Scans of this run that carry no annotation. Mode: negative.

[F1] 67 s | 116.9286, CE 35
>50%: [99.926 116.928]

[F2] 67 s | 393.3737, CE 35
>50%: [393.373]
5-20%: [59.014]
<5%: [58.907 61.988 120.948 131.924 177.821 240.123 311.169 311.297 357.946]

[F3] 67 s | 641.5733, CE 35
>50%: [283.264]
<5%: [284.267]

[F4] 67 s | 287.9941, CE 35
>50%: [59.014]
5-20%: [60.017]
<5%: [144.952 204.973]

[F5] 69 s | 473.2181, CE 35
>50%: [59.014]

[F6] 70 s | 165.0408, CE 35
>50%: [74.991 149.009]
20-50%: [91.022 93.001]
5-20%: [165.040]
<5%: [59.967 73.011]

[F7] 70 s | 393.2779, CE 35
>50%: [59.014 311.168]
20-50%: [61.988 183.012]
5-20%: [73.960 96.960]

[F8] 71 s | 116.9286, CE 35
>50%: [99.926 116.928]

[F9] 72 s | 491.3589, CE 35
>50%: [59.014]
5-20%: [283.264]

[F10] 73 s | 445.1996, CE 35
>50%: [59.014]
5-20%: [60.017 78.959 149.000 356.171]
<5%: [225.007 239.983 386.181]

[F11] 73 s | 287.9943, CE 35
>50%: [59.014]
5-20%: [60.017]
<5%: [144.952 204.973]

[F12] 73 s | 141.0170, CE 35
>50%: [59.014]

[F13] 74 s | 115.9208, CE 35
>50%: [99.925 115.920]
<5%: [59.014 83.931]

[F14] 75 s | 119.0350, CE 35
>50%: [59.014]

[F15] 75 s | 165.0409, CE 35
>50%: [74.991 149.009]
20-50%: [91.022 93.001]
5-20%: [165.041]
<5%: [59.967 92.027 93.034 121.029]

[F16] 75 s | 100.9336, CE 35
>50%: [41.998]
5-20%: [59.014]

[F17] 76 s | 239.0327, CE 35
>50%: [59.014]
20-50%: [74.990 91.022 223.028]
5-20%: [93.001 149.009]

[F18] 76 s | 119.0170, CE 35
>50%: [59.014]

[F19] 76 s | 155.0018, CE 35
>50%: [59.014]

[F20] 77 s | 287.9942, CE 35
>50%: [59.014]
5-20%: [60.017 61.018 61.988]
<5%: [145.950]

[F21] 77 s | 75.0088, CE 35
>50%: [75.008]
5-20%: [49.149 54.486 65.983]
<5%: [44.583 52.192 69.449]

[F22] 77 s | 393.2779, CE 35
>50%: [61.988 72.061 147.966 255.232]

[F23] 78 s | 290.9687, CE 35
>50%: [61.988]
20-50%: [59.014]
<5%: [60.017 61.018 142.944]

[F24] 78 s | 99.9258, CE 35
>50%: [59.014]

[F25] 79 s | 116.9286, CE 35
>50%: [99.925 116.928]
5-20%: [100.926]
<5%: [59.014]

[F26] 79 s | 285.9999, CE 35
>50%: [59.014]
<5%: [141.957 201.978]

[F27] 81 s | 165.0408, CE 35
>50%: [74.991 149.009]
20-50%: [91.022 93.001]
5-20%: [92.026 121.029 165.040]
<5%: [59.014 59.967 73.011 93.034]

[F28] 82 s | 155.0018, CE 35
>50%: [59.014]

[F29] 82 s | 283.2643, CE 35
>50%: [283.263]
<5%: [59.014]

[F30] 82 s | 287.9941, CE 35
>50%: [59.014]
5-20%: [60.017]
<5%: [144.952]

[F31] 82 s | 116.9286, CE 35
>50%: [100.926]
5-20%: [59.014]
<5%: [101.924]

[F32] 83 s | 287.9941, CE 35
>50%: [59.014]
5-20%: [60.017 61.018]
<5%: [61.988]

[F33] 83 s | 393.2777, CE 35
>50%: [311.168]
20-50%: [255.233]
5-20%: [59.014 60.039 77.971 82.114 119.017 133.120 183.012 184.020 220.247 238.289 283.262 307.161 309.381 312.171 331.269 374.273 381.977 389.235]

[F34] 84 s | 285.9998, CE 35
>50%: [59.014]
<5%: [141.957 201.978 225.978]

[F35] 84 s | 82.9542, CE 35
>50%: [82.954]
20-50%: [66.959]
<5%: [40.006 40.019 41.014 41.998 50.964]

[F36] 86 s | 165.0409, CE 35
>50%: [74.991 93.001 149.009]
20-50%: [91.022]
5-20%: [88.067 92.027 93.034 121.029 165.040]
<5%: [41.998 59.967 73.011 79.957 86.051 150.989]

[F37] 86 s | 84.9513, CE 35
>50%: [41.998 84.951]
20-50%: [45.993 68.956]
5-20%: [40.006 41.014]
<5%: [52.961 57.993]

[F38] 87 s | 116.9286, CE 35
>50%: [99.926 116.928]

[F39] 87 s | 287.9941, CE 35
>50%: [59.014]
<5%: [143.952 203.973 227.973]

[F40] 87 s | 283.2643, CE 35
>50%: [283.264]
<5%: [59.014]

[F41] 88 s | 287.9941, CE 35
>50%: [59.014]
5-20%: [60.017]
<5%: [204.973]

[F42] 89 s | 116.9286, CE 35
>50%: [100.926]
5-20%: [59.014]

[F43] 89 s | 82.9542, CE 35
>50%: [82.954]
20-50%: [66.959]
5-20%: [41.014 41.998]
<5%: [40.006 40.019 50.964 65.987]

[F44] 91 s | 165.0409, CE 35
>50%: [74.990 149.009]
20-50%: [91.022 93.001]
5-20%: [59.967 92.026 93.034 121.029 165.040]
<5%: [41.998 59.014 73.011]

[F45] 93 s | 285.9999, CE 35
>50%: [59.014]
<5%: [141.957 201.978]

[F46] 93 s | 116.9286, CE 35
>50%: [99.926 116.928]

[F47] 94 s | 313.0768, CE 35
>50%: [91.022]
20-50%: [74.990]
5-20%: [93.001]
<5%: [59.014 185.007]

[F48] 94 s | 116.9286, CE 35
>50%: [100.926]
<5%: [59.014]

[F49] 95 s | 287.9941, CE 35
>50%: [59.014]
<5%: [143.952 203.973 227.973]

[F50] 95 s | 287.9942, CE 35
>50%: [59.014]
5-20%: [60.017]
<5%: [144.952 204.973]

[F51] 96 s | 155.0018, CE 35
>50%: [59.014]

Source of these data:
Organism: Homo sapiens
Acquired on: Thermo Orbitrap Fusion Lumos Tribrid
Preparation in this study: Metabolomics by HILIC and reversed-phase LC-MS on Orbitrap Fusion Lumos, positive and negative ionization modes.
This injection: health: leukemia, short-term responder to CD19 CAR T therapy; method: HILIC negative mode; treatment: untreated control; material: CAR-T cells
Study: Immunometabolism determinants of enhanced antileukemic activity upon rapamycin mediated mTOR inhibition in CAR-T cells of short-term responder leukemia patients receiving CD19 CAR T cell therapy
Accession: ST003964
